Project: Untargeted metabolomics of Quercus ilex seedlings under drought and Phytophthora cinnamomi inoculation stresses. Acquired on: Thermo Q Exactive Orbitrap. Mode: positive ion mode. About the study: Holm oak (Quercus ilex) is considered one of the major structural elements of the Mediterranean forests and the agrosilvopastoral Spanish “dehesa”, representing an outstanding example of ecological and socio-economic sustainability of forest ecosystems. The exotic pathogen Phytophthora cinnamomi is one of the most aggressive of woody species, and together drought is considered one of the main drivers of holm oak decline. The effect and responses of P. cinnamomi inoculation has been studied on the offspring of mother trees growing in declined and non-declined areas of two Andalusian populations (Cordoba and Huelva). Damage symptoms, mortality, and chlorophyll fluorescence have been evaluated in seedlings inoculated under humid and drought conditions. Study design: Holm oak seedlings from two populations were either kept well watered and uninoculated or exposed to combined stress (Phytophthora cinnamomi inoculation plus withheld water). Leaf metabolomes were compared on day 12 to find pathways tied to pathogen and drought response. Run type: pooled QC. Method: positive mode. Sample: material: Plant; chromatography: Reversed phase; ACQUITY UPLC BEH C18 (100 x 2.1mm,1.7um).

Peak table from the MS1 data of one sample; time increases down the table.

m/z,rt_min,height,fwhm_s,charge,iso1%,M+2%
263.1040,5.08,2.2e6,4,-,-,-
231.1560,5.08,2.1e6,3,-,-,-
341.1268,5.08,2.1e6,4,-,-,-
249.0430,5.08,1.9e6,4,-,-,-
265.0153,5.08,1.5e6,4,-,-,-
125.0958,5.08,1.4e6,5,-,-,-
169.0855,5.08,1.4e6,4,-,-,-
365.1432,5.08,1.4e6,3,-,-,-
131.0853,5.08,1.3e6,4,-,-,-
139.0750,5.08,1.3e6,4,-,-,-
227.1636,5.08,1.3e6,7,-,-,-
137.1322,5.08,1.2e6,4,-,-,-
327.1114,5.08,1.2e6,3,-,-,-
91.0538,5.08,1.2e6,3,-,-,-
233.0776,5.08,1.1e6,4,-,-,-
111.0802,5.08,1.1e6,5,-,-,-
133.0645,5.08,1.1e6,5,-,-,-
345.1068,5.08,1.1e6,3,-,-,-
406.2066,5.08,1.0e6,5,-,-,-
241.0677,5.08,9.1e5,7,-,-,-
333.1167,5.08,8.8e5,3,-,-,-
317.1378,5.09,9.3e6,4,1,23,-
510.2325,5.09,4.2e6,3,-,-,-
515.1881,5.09,3.7e6,5,-,-,-
315.0705,5.09,3.1e6,4,-,-,-
496.1804,5.09,2.8e6,3,-,-,-
501.1358,5.09,2.6e6,3,-,-,-
331.1283,5.09,2.2e6,2,-,-,-
171.1375,5.09,1.8e6,7,-,-,-
523.1914,5.09,1.8e6,5,-,-,-
479.1528,5.09,1.4e6,5,-,-,-
205.1220,5.09,1.3e6,6,-,-,-
171.1163,5.09,1.1e6,4,-,-,-
153.0178,5.09,1.0e6,3,-,-,-
434.2012,5.10,2.6e6,3,1,26,-
439.1567,5.10,1.7e6,4,-,-,-
437.2140,5.10,1.4e6,3,-,-,-
493.1884,5.10,1.2e6,4,-,-,-
433.1309,5.10,1.0e6,2,-,-,-
458.2224,5.11,8.9e6,4,1,20,-
127.0751,5.11,4.7e6,5,-,-,-
131.0700,5.11,4.3e6,3,-,-,-
441.1959,5.11,4.1e6,5,1,20,-
275.0433,5.11,4.0e6,3,-,-,-
423.1853,5.11,3.8e6,5,1,23,-
291.0158,5.11,3.4e6,3,-,-,-
236.1487,5.11,2.3e6,3,-,-,-
173.0805,5.11,1.8e6,3,-,-,-
240.0749,5.11,1.7e6,3,-,-,-
355.1721,5.11,1.7e6,6,-,-,-
545.1985,5.11,1.5e6,2,-,-,-
290.0079,5.11,1.5e6,3,-,-,-
335.1330,5.11,1.5e6,7,-,-,-
229.0468,5.11,1.4e6,3,-,-,-
103.0751,5.11,1.2e6,78,-,-,-
205.1068,5.11,1.2e6,3,-,-,-
557.1829,5.13,1.9e6,3,-,-,-
265.1066,5.13,1.3e6,3,-,-,-
475.1932,5.13,1.2e6,3,-,-,-
404.1544,5.14,6.9e6,4,1,19,-
197.0806,5.14,6.3e6,4,-,-,-
404.2271,5.14,4.7e6,4,1,20,-
369.1174,5.14,4.5e6,3,-,-,-
401.1587,5.14,4.1e6,4,1,26,-
179.0699,5.14,4.1e6,4,-,-,-
105.0333,5.14,3.9e6,4,-,-,-
570.2535,5.14,3.3e6,3,-,-,-
575.2088,5.14,3.0e6,3,-,-,-
765.2562,5.14,2.7e6,3,1,39,-
267.1222,5.14,2.7e6,3,-,-,-
419.1692,5.14,2.3e6,3,-,-,-
551.1864,5.14,1.3e6,3,-,-,-
151.1115,5.15,8.8e6,4,-,-,-
365.1337,5.15,6.6e6,3,-,-,-
163.0750,5.15,5.2e6,5,1,11,-
383.1305,5.15,3.7e6,3,-,-,-
109.0646,5.15,2.8e6,4,-,-,-
387.1408,5.15,2.4e6,5,1,20,-
378.1750,5.15,2.2e6,3,-,-,-
331.1745,5.15,1.3e6,4,-,-,-
382.1852,5.15,1.1e6,4,-,-,-
643.1494,5.15,8.8e5,3,-,-,-
109.1010,5.17,7.9e6,4,1,8,-
131.0489,5.17,2.2e6,6,-,-,-
187.1325,5.17,2.1e6,4,-,-,-
437.1411,5.17,1.8e6,5,-,-,-
128.1067,5.17,1.5e6,4,-,-,-
476.3057,5.17,1.2e6,3,-,-,-
273.0752,5.18,5.8e6,3,1,18,-
227.1249,5.18,4.0e6,4,-,-,-
315.0705,5.18,3.9e6,4,-,-,-
129.0543,5.18,3.3e6,9,-,-,-
307.1284,5.18,3.2e6,3,-,-,-
529.1881,5.18,2.0e6,3,-,-,-
125.9860,5.18,1.6e6,13,-,-,-
153.0178,5.18,1.5e6,4,-,-,-
127.1115,5.18,1.3e6,4,-,-,-
203.1274,5.18,9.8e5,5,-,-,-
517.1883,5.18,9.5e5,5,-,-,-
242.1746,5.19,5.6e6,3,-,-,-
417.1724,5.19,5.3e6,4,-,-,-
412.2171,5.19,3.0e6,3,-,-,-
531.1464,5.19,2.4e6,3,-,-,-
526.1911,5.19,2.0e6,3,-,-,-
447.1465,5.19,1.4e6,5,-,-,-
389.2163,5.21,8.9e6,4,1,21,-
209.1533,5.21,8.1e6,4,1,16,-
411.1982,5.21,6.7e6,4,1,21,-
433.1673,5.21,6.2e6,3,1,19,-
191.1427,5.21,2.2e6,4,-,-,-
423.1254,5.21,2.1e6,4,-,-,-
237.1106,5.21,1.1e6,6,-,-,-
445.1096,5.21,1.1e6,3,-,-,-
202.1434,5.22,3.0e6,4,-,-,-
541.1882,5.22,2.0e6,4,-,-,-
371.1670,5.23,8.1e6,4,1,18,-
487.2141,5.23,5.8e6,4,1,22,-
483.1465,5.23,5.1e6,3,-,-,-
225.1093,5.23,4.7e6,7,1,14,-
639.0946,5.23,3.4e6,4,1,30,-
251.1272,5.23,3.3e6,5,1,13,-
185.1169,5.23,3.2e6,4,-,-,-
211.0962,5.23,1.7e6,6,-,-,-
623.2300,5.23,1.5e6,4,-,-,-
223.1327,5.23,1.2e6,5,-,-,-
465.2323,5.23,1.1e6,3,-,-,-
384.2486,5.23,8.7e5,4,-,-,-
169.1220,5.25,7.5e6,4,-,-,-
153.1271,5.25,7.2e6,3,1,10,-
477.1933,5.25,6.0e6,3,1,23,-
501.1932,5.25,5.4e6,7,1,26,-
348.2010,5.25,2.9e6,5,-,-,-
496.2378,5.25,2.7e6,7,1,27,-
197.0807,5.25,2.1e6,3,-,-,-
567.2421,5.25,1.8e6,3,-,-,-
347.1483,5.26,4.8e6,3,-,-,-
317.1379,5.26,4.3e6,3,1,21,-
209.1143,5.26,3.4e6,4,-,-,-
179.0699,5.26,2.5e6,4,-,-,-
505.2032,5.26,2.4e6,3,-,-,-
375.1619,5.26,1.5e6,4,-,-,-
399.1407,5.26,1.4e6,3,-,-,-
400.1018,5.26,8.7e5,5,-,-,-
275.0908,5.28,5.1e6,3,-,-,-
223.0935,5.28,3.6e6,5,-,-,-
431.1668,5.28,1.7e6,3,-,-,-
581.2195,5.28,1.6e6,3,-,-,-
465.1361,5.28,1.5e6,5,-,-,-
583.2139,5.28,1.5e6,10,-,-,-
571.1984,5.28,1.4e6,2,-,-,-
172.9779,5.28,1.3e6,26,-,-,-
215.1273,5.28,9.8e5,4,-,-,-
134.9962,5.29,5.8e6,20,-,-,-
214.1433,5.29,4.5e6,3,-,-,-
487.1776,5.29,3.3e6,4,-,-,-
265.1542,5.29,2.7e6,3,-,-,-
393.2263,5.29,1.6e6,2,-,-,-
465.1961,5.29,1.1e6,3,-,-,-
463.2157,5.29,1.0e6,7,-,-,-
489.2302,5.29,1.0e6,5,-,-,-
161.0957,5.29,1.0e6,5,-,-,-
256.1901,5.29,9.2e5,3,-,-,-
179.1063,5.30,8.0e6,4,-,-,-
182.1900,5.30,2.9e6,3,-,-,-
383.1305,5.30,2.3e6,3,-,-,-
451.0862,5.30,1.9e6,4,-,-,-
378.1751,5.30,1.9e6,3,-,-,-
325.1276,5.30,1.3e6,4,-,-,-
228.1590,5.30,1.3e6,3,-,-,-
317.0287,5.30,1.1e6,3,-,-,-
371.1463,5.30,9.4e5,5,-,-,-
317.1954,5.30,9.3e5,5,-,-,-
465.1721,5.32,4.9e6,2,1,25,-
211.1300,5.32,4.8e6,6,-,-,-
406.1489,5.32,3.9e6,3,-,-,-
473.1775,5.32,3.7e6,3,-,-,-
451.1954,5.32,2.2e6,3,-,-,-
481.2270,5.32,1.8e6,10,-,-,-
460.2167,5.32,1.6e6,4,-,-,-
223.0595,5.32,1.4e6,3,-,-,-
357.1876,5.32,1.2e6,4,-,-,-
306.2277,5.32,1.0e6,3,-,-,-
540.2434,5.32,8.7e5,7,-,-,-
177.0906,5.33,7.9e6,4,1,12,-
142.1224,5.33,4.5e6,3,-,-,-
195.1013,5.33,4.0e6,4,-,-,-
457.0368,5.33,3.4e6,5,1,22,-
209.0805,5.33,2.7e6,10,-,-,-
452.0810,5.33,2.1e6,4,1,23,-
171.1376,5.33,2.1e6,7,-,-,-
611.4479,5.33,1.5e6,3,-,-,-
475.2162,5.33,1.2e6,6,-,-,-
172.9777,5.33,1.2e6,7,-,-,-
240.1591,5.33,1.1e6,4,-,-,-
886.1292,5.33,9.8e5,3,-,-,-
515.2088,5.34,9.0e6,4,1,26,-
303.0129,5.34,7.6e6,4,1,15,-
181.1219,5.34,7.0e6,4,1,11,-
329.1588,5.34,3.6e6,8,1,19,65
510.2535,5.34,2.5e6,4,-,-,-
493.2269,5.34,2.4e6,4,1,23,-
311.1483,5.35,4.9e6,7,1,19,-
355.1720,5.35,4.8e6,4,1,17,-
267.1562,5.35,4.7e6,3,-,-,-
348.7721,5.35,3.5e6,3,-,-,-
470.3692,5.35,3.3e6,3,-,-,-
139.1115,5.35,3.2e6,4,-,-,-
498.4003,5.35,2.9e6,3,-,-,-
211.1689,5.35,2.6e6,4,-,-,-
401.1563,5.35,2.6e6,3,-,-,-
387.2005,5.35,2.2e6,4,-,-,-
350.2167,5.35,2.2e6,4,-,-,-
183.1014,5.35,1.8e6,5,-,-,-
392.2270,5.35,1.4e6,3,-,-,-
605.2192,5.35,1.3e6,3,-,-,-
409.1825,5.35,1.3e6,4,-,-,-
125.0595,5.35,1.3e6,5,-,-,-
400.0809,5.35,1.3e6,3,-,-,-
600.2639,5.35,1.2e6,3,-,-,-
431.1215,5.35,1.1e6,3,-,-,-
447.0940,5.35,1.1e6,3,-,-,-
262.2008,5.35,9.3e5,3,-,-,-
433.1673,5.35,9.2e5,3,-,-,-
123.1165,5.37,9.4e6,9,1,10,-
185.1169,5.37,4.9e6,5,1,11,-
527.1361,5.37,3.2e6,3,1,20,-
522.1808,5.37,2.4e6,3,-,-,-
423.1618,5.37,1.9e6,4,-,-,-
335.1330,5.37,1.7e6,4,-,-,-
203.1274,5.37,1.6e6,4,-,-,-
145.0856,5.37,1.4e6,5,-,-,-
225.1092,5.38,6.8e6,4,-,-,-
107.0852,5.38,6.2e6,4,-,-,-
227.1636,5.38,3.2e6,11,-,-,-
260.0906,5.38,2.2e6,3,-,-,-
107.0489,5.38,1.8e6,6,-,-,-
283.1534,5.38,1.2e6,5,-,-,-
662.2219,5.39,6.7e6,4,1,38,-
501.1932,5.39,2.8e6,5,-,-,-
425.1774,5.39,2.6e6,5,-,-,-
383.1305,5.39,2.4e6,3,-,-,-
378.1751,5.39,1.9e6,4,-,-,-
479.2113,5.39,1.4e6,4,-,-,-
325.0727,5.41,7.1e6,4,1,16,-
151.0750,5.41,6.0e6,4,-,-,-
109.0646,5.41,5.4e6,4,-,-,-
309.1006,5.41,4.6e6,4,-,-,-
177.1270,5.41,4.5e6,4,-,-,-
417.1723,5.41,4.4e6,3,-,-,-
412.2168,5.41,4.3e6,4,-,-,-
171.1164,5.41,3.9e6,4,-,-,-
133.1009,5.41,3.8e6,5,-,-,-
338.0804,5.41,3.3e6,3,-,-,-
129.0543,5.41,3.0e6,25,-,-,-
133.0645,5.41,2.7e6,4,-,-,-
121.0645,5.41,2.4e6,4,-,-,-
163.1113,5.41,2.4e6,4,-,-,-
93.0697,5.41,2.3e6,4,-,-,-
433.2059,5.41,1.8e6,5,1,27,-
263.1039,5.41,1.8e6,3,-,-,-
91.0539,5.41,1.6e6,4,-,-,-
443.1881,5.41,1.6e6,5,-,-,-
159.1165,5.41,1.5e6,3,-,-,-
395.1306,5.41,1.3e6,6,-,-,-
145.1008,5.41,1.2e6,3,-,-,-
495.1828,5.41,1.2e6,6,-,-,-
341.1264,5.41,1.2e6,3,-,-,-
108.0567,5.41,1.2e6,3,-,-,-
223.1314,5.41,1.1e6,8,-,-,-
293.1228,5.41,1.0e6,3,-,-,-
458.2223,5.41,1.0e6,3,-,-,-
423.1854,5.41,8.7e5,5,-,-,-
449.1773,5.42,9.6e6,3,1,22,-
270.2058,5.42,8.1e6,4,1,15,-
179.1426,5.42,3.8e6,4,-,-,-
165.1270,5.42,2.0e6,4,-,-,-
589.2244,5.42,2.0e6,3,-,-,-
584.2689,5.42,1.8e6,3,-,-,-
468.2430,5.42,1.7e6,5,-,-,-
451.2163,5.42,1.6e6,4,-,-,-
211.1298,5.42,1.3e6,3,-,-,-
265.1419,5.42,1.1e6,6,-,-,-
444.2219,5.42,1.0e6,3,-,-,-
139.0751,5.42,1.0e6,4,-,-,-
131.0852,5.42,9.7e5,4,-,-,-
175.1477,5.43,4.6e6,4,-,-,-
193.1584,5.43,4.6e6,5,-,-,-
309.1302,5.43,2.6e6,4,-,-,-
251.1611,5.43,2.3e6,3,-,-,-
396.2008,5.43,1.4e6,3,-,-,-
163.1478,5.43,1.0e6,4,-,-,-
379.1742,5.43,1.0e6,3,-,-,-
401.1563,5.44,8.7e6,3,1,22,-
584.4369,5.44,4.9e6,3,1,34,-
249.1456,5.44,3.7e6,5,1,16,-
292.7222,5.44,2.8e6,3,-,-,-
545.1620,5.44,2.5e6,3,-,-,-
559.2140,5.44,2.5e6,6,1,31,-
467.1515,5.44,2.1e6,5,1,25,-
249.1116,5.46,8.2e6,5,-,-,-
209.1144,5.46,5.8e6,4,1,12,-
187.1325,5.46,4.4e6,3,-,-,-
193.0857,5.46,3.9e6,4,-,-,-
554.2586,5.46,2.7e6,6,1,31,-
348.2010,5.46,2.4e6,3,-,-,-
447.1616,5.46,1.8e6,3,-,-,-
162.0910,5.46,1.5e6,3,-,-,-
475.1778,5.46,1.4e6,3,-,-,-
563.2300,5.46,1.1e6,4,-,-,-
547.1777,5.47,5.5e6,4,1,30,-
363.1431,5.47,5.2e6,4,1,22,-
542.2223,5.47,3.1e6,4,1,22,-
413.2134,5.47,1.9e6,4,-,-,-
242.1746,5.47,1.2e6,3,-,-,-
279.1198,5.47,1.1e6,3,-,-,-
575.1724,5.48,1.7e6,7,-,-,-
479.1516,5.48,9.6e5,4,-,-,-
481.1676,5.48,8.7e5,5,-,-,-
211.0962,5.50,4.9e6,4,-,-,-
443.1901,5.50,4.8e6,3,-,-,-
263.1273,5.50,3.8e6,3,-,-,-
361.1638,5.50,3.6e6,4,-,-,-
465.1722,5.50,2.5e6,3,-,-,-
383.1305,5.50,2.2e6,5,-,-,-
575.2092,5.50,1.9e6,3,-,-,-
378.1751,5.50,1.6e6,3,-,-,-
545.1981,5.50,1.5e6,3,-,-,-
591.2037,5.50,1.5e6,3,-,-,-
447.2212,5.50,1.4e6,6,-,-,-
325.1276,5.50,1.1e6,4,-,-,-
319.0807,5.50,8.8e5,3,-,-,-
237.1117,5.50,8.7e5,6,-,-,-
524.2480,5.51,5.7e6,5,-,-,-
529.2035,5.51,5.0e6,6,1,31,23
389.1775,5.51,3.7e6,4,-,-,-
147.0437,5.51,3.7e6,9,-,-,-
205.1431,5.51,2.6e6,3,-,-,-
397.1637,5.51,2.6e6,5,1,24,-
309.0959,5.51,1.3e6,6,-,-,-
384.2220,5.51,1.3e6,3,-,-,-
366.2115,5.51,1.3e6,3,-,-,-
545.1619,5.53,2.7e6,3,1,28,-
289.0701,5.53,1.9e6,4,-,-,-
207.1015,5.53,1.7e6,12,-,-,-
579.2193,5.53,1.7e6,6,1,30,-
415.1743,5.53,1.1e6,5,-,-,-
417.1514,5.53,1.0e6,3,-,-,-
435.1618,5.53,8.9e5,6,-,-,-
597.2294,5.54,5.4e6,6,1,33,-
571.1986,5.54,3.7e6,3,-,-,-
449.0705,5.54,3.4e6,3,-,-,-
601.1176,5.54,2.0e6,3,-,-,-
211.1299,5.54,1.8e6,3,-,-,-
471.0524,5.54,1.4e6,3,-,-,-
455.2113,5.54,9.9e5,5,-,-,-
109.1010,5.55,8.5e6,3,1,9,-
348.2010,5.55,8.3e6,3,-,-,-
149.0958,5.55,6.3e6,4,-,-,-
163.1478,5.55,5.8e6,4,-,-,-
175.1477,5.55,5.6e6,3,-,-,-
137.0958,5.55,5.6e6,5,1,10,-
272.2215,5.55,4.8e6,4,-,-,-
173.1321,5.55,2.9e6,4,-,-,-
123.0801,5.55,2.9e6,9,-,-,-
211.1688,5.55,2.9e6,4,-,-,-
155.1063,5.55,2.8e6,4,-,-,-
149.1322,5.55,2.2e6,4,-,-,-
121.0645,5.55,2.0e6,4,-,-,-
163.1114,5.55,2.0e6,7,-,-,-
183.1376,5.55,1.7e6,14,-,-,-
402.1835,5.55,1.5e6,4,2,51,-
137.1322,5.55,1.4e6,4,-,-,-
225.1844,5.55,1.4e6,3,-,-,-
327.0883,5.55,1.3e6,7,-,-,-
303.0492,5.57,9.3e6,4,1,17,-
533.2194,5.57,3.2e6,4,-,-,-
461.1620,5.57,2.8e6,3,-,-,-
517.2246,5.57,2.2e6,6,1,30,-
521.2005,5.57,1.9e6,3,-,-,-
471.1826,5.57,1.3e6,4,-,-,-
415.1580,5.57,1.1e6,4,-,-,-
95.0853,5.57,1.1e6,7,-,-,-
107.0853,5.58,7.5e6,5,1,9,-
501.1932,5.58,6.3e6,4,1,26,-
303.0130,5.58,4.9e6,6,-,-,-
437.1419,5.58,4.0e6,6,1,22,-
585.2740,5.58,4.0e6,4,1,28,-
139.1114,5.58,2.8e6,5,-,-,-
255.0898,5.58,2.5e6,3,-,-,-
602.3007,5.58,2.3e6,3,-,-,-
355.1719,5.58,2.1e6,5,1,16,-
93.0696,5.58,1.8e6,4,-,-,-
271.0622,5.58,1.8e6,3,-,-,-
270.2058,5.58,1.7e6,7,-,-,-
411.1981,5.58,1.5e6,6,-,-,-
479.2118,5.58,1.5e6,4,-,-,-
406.2427,5.58,1.4e6,3,-,-,-
496.2373,5.58,1.3e6,3,-,-,-
231.1586,5.58,1.3e6,3,-,-,-
253.1405,5.58,1.2e6,3,-,-,-
